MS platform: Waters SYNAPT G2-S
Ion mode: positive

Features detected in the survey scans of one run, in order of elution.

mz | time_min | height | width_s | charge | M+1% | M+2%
556.292 | 11.84 | 7.1e2 | 9 | - | - | -
365.141 | 11.88 | 2.9e4 | 12 | 1 | 19 | 3
381.116 | 11.88 | 7.1e3 | 12 | 1 | 20 | 9
848.552 | 11.88 | 5.4e3 | 7 | 1 | 46 | -
163.070 | 11.88 | 3.5e3 | 12 | 1 | 8 | -
325.214 | 11.88 | 3.3e3 | 11 | - | - | -
105.027 | 11.88 | 1.9e3 | 12 | - | - | -
479.285 | 11.88 | 1.5e3 | 15 | 1 | 36 | -
495.259 | 11.88 | 8.1e2 | 17 | - | - | -
804.523 | 11.91 | 5.2e3 | 9 | 1 | 50 | 9
118.058 | 11.91 | 8.4e2 | 18 | - | - | -
371.191 | 11.91 | 8.2e2 | 44 | - | - | -
962.463 | 11.91 | 7.9e2 | 9 | 1 | 54 | -
788.505 | 11.91 | 5.1e2 | 7 | - | - | -
760.492 | 11.94 | 2.9e3 | 9 | 1 | 32 | -
203.102 | 11.94 | 9.9e2 | 15 | - | - | -
716.459 | 11.94 | 5.4e2 | 13 | 1 | 66 | -
335.128 | 12.00 | 7.5e4 | 9 | 1 | 18 | -
399.257 | 12.00 | 2.2e4 | 9 | 1 | 16 | -
149.018 | 12.00 | 1.4e4 | 9 | - | - | -
505.196 | 12.00 | 9.2e3 | 9 | 1 | 23 | -
421.240 | 12.00 | 8.8e3 | 9 | 1 | 18 | -
489.222 | 12.00 | 7.3e3 | 9 | 1 | 29 | -
395.212 | 12.00 | 6.7e3 | 9 | 1 | 25 | -
437.215 | 12.00 | 6.2e3 | 11 | - | - | -
299.162 | 12.00 | 3.4e3 | 9 | - | - | -
91.047 | 12.00 | 2.5e3 | 7 | - | - | -
484.266 | 12.00 | 2.1e3 | 11 | - | - | -
177.086 | 12.00 | 1.6e3 | 9 | - | - | -
199.069 | 12.00 | 8.5e2 | 13 | - | - | -
225.088 | 12.00 | 5.6e2 | 9 | - | - | -
301.074 | 12.00 | 5.6e2 | 13 | - | - | -
351.103 | 12.03 | 2.6e4 | 9 | - | - | -
313.237 | 12.03 | 3.0e3 | 13 | - | - | -
405.268 | 12.03 | 2.6e3 | 6 | - | - | -
269.209 | 12.03 | 2.0e3 | 11 | - | - | -
361.239 | 12.03 | 2.0e3 | 6 | - | - | -
444.341 | 12.03 | 1.9e3 | 11 | - | - | -
329.211 | 12.03 | 1.3e3 | 6 | - | - | -
251.163 | 12.03 | 9.6e2 | 10 | - | - | -
219.172 | 12.06 | 1.2e3 | 8 | - | - | -
377.214 | 12.06 | 1.1e3 | 8 | - | - | -
388.399 | 12.13 | 2.6e3 | 9 | - | - | -
277.214 | 12.13 | 9.9e2 | 21 | - | - | -
338.343 | 12.13 | 4.8e2 | 22 | - | - | -
301.142 | 12.16 | 2.4e4 | 7 | 1 | 15 | 2
149.018 | 12.16 | 7.6e3 | 11 | - | - | -
317.117 | 12.16 | 2.6e3 | 7 | - | - | -
255.230 | 12.16 | 4.9e2 | 25 | - | - | -
273.184 | 12.22 | 3.3e3 | 9 | 1 | 18 | -
255.172 | 12.22 | 5.6e2 | 11 | - | - | -
191.139 | 12.25 | 1.5e3 | 36 | - | - | -
271.190 | 12.25 | 5.4e2 | 6 | - | - | -
252.158 | 12.28 | 1.1e3 | 5 | - | - | -
122.065 | 12.28 | 8.6e2 | 21 | - | - | -
181.117 | 12.28 | 8.2e2 | 15 | - | - | -
340.396 | 12.28 | 6.2e2 | 7 | - | - | -
747.559 | 12.31 | 1.4e3 | 5 | - | - | -
215.123 | 12.31 | 6.6e2 | 31 | - | - | -
378.267 | 12.31 | 6.2e2 | 14 | - | - | -
702.526 | 12.33 | 5.2e3 | 8 | 1 | 40 | 8
506.196 | 12.33 | 5.6e2 | 14 | - | - | -
575.119 | 12.36 | 1.2e4 | 7 | 1 | 24 | -
658.497 | 12.36 | 6.9e3 | 8 | 1 | 39 | 11
613.078 | 12.36 | 6.5e3 | 8 | 1 | 30 | -
597.102 | 12.36 | 6.5e3 | 8 | 1 | 24 | -
614.468 | 12.36 | 4.9e3 | 9 | 1 | 35 | -
592.147 | 12.36 | 4.0e3 | 7 | 1 | 29 | -
679.428 | 12.36 | 1.2e3 | 8 | - | - | -
620.180 | 12.36 | 8.1e2 | 9 | - | - | -
854.620 | 12.36 | 5.7e2 | 10 | - | - | -
609.322 | 12.36 | 5.4e2 | 7 | - | - | -
570.438 | 12.42 | 6.9e3 | 9 | 1 | 33 | -
635.400 | 12.42 | 8.9e2 | 10 | - | - | -
810.591 | 12.42 | 8.8e2 | 9 | - | - | -
165.108 | 12.42 | 7.1e2 | 16 | - | - | -
526.410 | 12.45 | 4.6e3 | 9 | 1 | 29 | -
766.563 | 12.45 | 1.6e3 | 9 | 1 | 32 | -
547.342 | 12.45 | 1.2e3 | 11 | 1 | 29 | -
503.311 | 12.45 | 1.2e3 | 5 | 1 | 21 | -
531.368 | 12.45 | 9.3e2 | 5 | - | - | -
509.380 | 12.45 | 6.4e2 | 6 | - | - | -
818.395 | 12.45 | 4.9e2 | 30 | - | - | -
227.197 | 12.48 | 3.8e3 | 13 | 1 | 17 | -
482.380 | 12.48 | 2.1e3 | 11 | 1 | 40 | -
722.533 | 12.48 | 1.3e3 | 7 | 1 | 53 | -
465.353 | 12.48 | 1.1e3 | 6 | - | - | -
443.307 | 12.48 | 8.2e2 | 13 | - | - | -
109.069 | 12.48 | 5.2e2 | 11 | - | - | -
678.502 | 12.50 | 1.6e3 | 8 | 1 | 34 | -
668.642 | 12.50 | 9.0e2 | 30 | - | - | -
149.078 | 12.50 | 5.8e2 | 11 | - | - | -
399.278 | 12.50 | 5.8e2 | 5 | - | - | -
634.472 | 12.51 | 1.7e3 | 7 | 1 | 30 | -
228.229 | 12.51 | 1.5e3 | 17 | - | - | -
708.580 | 12.51 | 6.8e2 | 8 | - | - | -
369.356 | 12.51 | 6.8e2 | 23 | - | - | -
265.250 | 12.51 | 6.1e2 | 11 | - | - | -
635.471 | 12.52 | 7.9e2 | 3 | - | - | -
590.443 | 12.54 | 2.1e3 | 8 | 1 | 28 | -
173.127 | 12.54 | 6.1e2 | 9 | - | - | -
451.182 | 12.54 | 4.8e2 | 55 | - | - | -
489.223 | 12.55 | 1.1e3 | 8 | - | - | -
283.224 | 12.57 | 3.3e3 | 7 | - | - | -
327.253 | 12.57 | 2.4e3 | 9 | - | - | -
546.415 | 12.57 | 2.0e3 | 7 | 1 | 35 | -
270.278 | 12.57 | 2.0e3 | 7 | - | - | -
343.227 | 12.57 | 1.0e3 | 7 | - | - | -
551.359 | 12.57 | 6.3e2 | 7 | - | - | -
595.892 | 12.57 | 4.8e2 | 5 | - | - | -
368.429 | 12.60 | 4.1e3 | 8 | 1 | 36 | -
117.063 | 12.60 | 1.9e3 | 7 | - | - | -
313.216 | 12.60 | 1.7e3 | 14 | 1 | 26 | -
502.386 | 12.60 | 1.5e3 | 7 | - | - | -
523.318 | 12.60 | 6.3e2 | 9 | - | - | -
458.357 | 12.60 | 6.3e2 | 8 | - | - | -
463.312 | 12.60 | 6.1e2 | 8 | - | - | -
396.218 | 12.60 | 4.8e2 | 17 | - | - | -
441.331 | 12.65 | 8.2e2 | 16 | - | - | -
550.448 | 12.65 | 7.1e2 | 25 | - | - | -
391.230 | 12.65 | 6.2e2 | 7 | - | - | -
291.231 | 12.65 | 6.1e2 | 27 | - | - | -
255.209 | 12.65 | 5.5e2 | 18 | - | - | -
331.226 | 12.66 | 1.9e3 | 8 | - | - | -
638.631 | 12.66 | 1.5e3 | 20 | 1 | 54 | -
708.587 | 12.66 | 1.4e3 | 19 | 1 | 29 | -
282.280 | 12.66 | 6.1e2 | 19 | - | - | -
273.166 | 12.66 | 5.8e2 | 24 | - | - | -
397.301 | 12.66 | 5.3e2 | 11 | - | - | -
908.590 | 12.66 | 5.2e2 | 6 | - | - | -
414.437 | 12.68 | 6.5e2 | 8 | - | - | -
669.644 | 12.68 | 5.0e2 | 17 | - | - | -
457.299 | 12.68 | 4.9e2 | 30 | - | - | -
614.503 | 12.71 | 7.1e2 | 10 | - | - | -
864.564 | 12.71 | 7.0e2 | 9 | - | - | -
395.215 | 12.73 | 1.1e3 | 12 | - | - | -
329.193 | 12.73 | 6.1e2 | 5 | - | - | -
776.502 | 12.75 | 7.5e2 | 7 | - | - | -
309.204 | 12.78 | 1.0e4 | 9 | - | - | -
928.731 | 12.78 | 5.8e2 | 31 | 1 | 42 | -
154.092 | 12.78 | 4.8e2 | 67 | - | - | -
847.443 | 12.81 | 8.1e2 | 13 | - | - | -
373.189 | 12.81 | 5.2e2 | 14 | - | - | -
143.975 | 12.81 | 5.1e2 | 75 | - | - | -
117.953 | 12.81 | 4.8e2 | 55 | - | - | -
165.986 | 12.91 | 7.5e2 | 73 | - | - | -
297.241 | 12.94 | 5.0e3 | 13 | 1 | 20 | -
124.958 | 12.94 | 1.8e3 | 22 | - | - | -
90.500 | 12.94 | 1.2e3 | 43 | - | - | -
228.229 | 12.94 | 9.3e2 | 15 | - | - | -
126.953 | 12.94 | 6.2e2 | 70 | - | - | -
98.955 | 12.97 | 7.2e3 | 78 | - | - | -
139.982 | 12.97 | 4.3e3 | 91 | 1 | 10 | -
100.950 | 12.97 | 2.4e3 | 81 | - | - | -
122.958 | 12.97 | 1.1e3 | 85 | - | - | -
312.327 | 12.97 | 6.4e2 | 25 | - | - | -
747.581 | 12.97 | 4.9e2 | 52 | - | - | -
311.257 | 13.00 | 1.7e3 | 11 | - | - | -
103.949 | 13.00 | 1.5e3 | 110 | - | - | -
672.547 | 13.00 | 8.5e2 | 13 | - | - | -
606.486 | 13.00 | 7.2e2 | 29 | 2 | 103 | -
413.297 | 13.00 | 5.8e2 | 19 | - | - | -
551.517 | 13.00 | 5.7e2 | 11 | - | - | -
164.112 | 13.00 | 5.1e2 | 30 | - | - | -
236.166 | 13.00 | 5.1e2 | 60 | - | - | -
111.085 | 13.06 | 3.8e3 | 123 | - | - | -
155.124 | 13.06 | 2.8e3 | 110 | - | - | -
512.428 | 13.06 | 2.1e3 | 7 | - | - | -
96.954 | 13.06 | 1.3e3 | 65 | - | - | -
99.505 | 13.06 | 1.1e3 | 34 | - | - | -
169.140 | 13.06 | 6.3e2 | 54 | - | - | -
150.061 | 13.06 | 6.3e2 | 19 | - | - | -
87.997 | 13.06 | 5.6e2 | 30 | - | - | -
137.958 | 13.06 | 5.1e2 | 49 | - | - | -
72.930 | 13.06 | 4.8e2 | 81 | - | - | -
141.977 | 13.09 | 1.9e3 | 79 | - | - | -
113.957 | 13.09 | 1.9e3 | 79 | - | - | -
424.371 | 13.09 | 1.7e3 | 11 | - | - | -
95.053 | 13.09 | 8.7e2 | 88 | - | - | -
283.263 | 13.09 | 6.7e2 | 19 | - | - | -
365.209 | 13.09 | 4.9e2 | 36 | - | - | -
341.269 | 13.13 | 4.3e3 | 8 | 1 | 18 | -
363.315 | 13.13 | 4.2e3 | 8 | - | - | -
385.298 | 13.13 | 2.1e3 | 8 | - | - | -
357.243 | 13.13 | 2.0e3 | 19 | - | - | -
401.274 | 13.13 | 9.4e2 | 8 | - | - | -
215.121 | 13.13 | 5.9e2 | 21 | - | - | -
664.481 | 13.13 | 5.5e2 | 65 | - | - | -
114.096 | 13.16 | 1.1e3 | 65 | - | - | -
144.976 | 13.16 | 1.1e3 | 61 | - | - | -
115.957 | 13.16 | 9.7e2 | 69 | - | - | -
705.530 | 13.16 | 8.5e2 | 17 | - | - | -
102.947 | 13.16 | 5.4e2 | 31 | - | - | -
664.533 | 13.19 | 8.3e2 | 23 | 2 | 52 | -
146.975 | 13.19 | 6.8e2 | 78 | - | - | -
823.351 | 13.19 | 5.6e2 | 109 | - | - | -
269.099 | 13.23 | 1.1e5 | 9 | 1 | 16 | 3
241.066 | 13.23 | 3.4e3 | 11 | - | - | -
441.306 | 13.23 | 2.3e3 | 84 | - | - | -
884.704 | 13.23 | 1.4e3 | 17 | 1 | 45 | -
